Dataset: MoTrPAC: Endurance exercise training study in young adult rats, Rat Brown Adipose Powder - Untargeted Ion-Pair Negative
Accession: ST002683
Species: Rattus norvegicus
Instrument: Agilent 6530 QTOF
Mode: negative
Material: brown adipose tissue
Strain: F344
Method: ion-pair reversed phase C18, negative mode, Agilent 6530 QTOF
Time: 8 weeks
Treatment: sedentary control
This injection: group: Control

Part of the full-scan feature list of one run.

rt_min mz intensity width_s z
2.39 310.151 5.4e3 9 -
2.39 456.211 5.4e3 7 -
2.39 303.043 5.3e3 12 -
2.39 758.362 5.3e3 7 -
2.39 921.372 5.2e3 7 -
2.39 905.421 5.1e3 7 1
2.39 677.258 4.9e3 9 1
2.39 598.270 4.9e3 7 -
2.39 453.205 4.6e3 7 -
2.39 432.030 4.6e3 9 -
2.39 1047.343 4.5e3 7 1
2.39 277.084 4.0e3 12 -
2.39 414.245 3.9e3 8 -
2.39 681.275 3.8e3 9 -
2.39 582.303 3.7e3 5 -
2.39 455.212 3.5e3 7 -
2.39 1048.547 3.2e3 5 -
2.39 888.255 3.2e3 8 -
2.39 774.315 3.2e3 6 -
2.39 762.265 3.1e3 9 -
2.39 925.396 3.0e3 5 -
2.39 611.195 2.9e3 9 -
2.39 695.229 2.9e3 8 -
2.39 910.236 2.9e3 7 -
2.39 745.203 2.8e3 5 -
2.39 718.252 2.8e3 7 -
2.39 140.035 2.7e3 11 -
2.39 834.349 2.7e3 6 -
2.39 61.989 2.7e3 23 -
2.39 1041.328 2.6e3 6 -
2.39 735.178 2.6e3 12 -
2.39 861.308 2.5e3 6 -
2.41 889.453 1.4e4 7 1
2.41 454.215 1.4e4 8 -
2.41 576.282 1.3e4 7 1
2.41 907.425 1.3e4 7 1
2.41 306.052 1.1e4 20 1
2.41 100.934 1.1e4 14 -
2.41 452.210 1.0e4 10 -
2.41 136.108 9.8e3 7 -
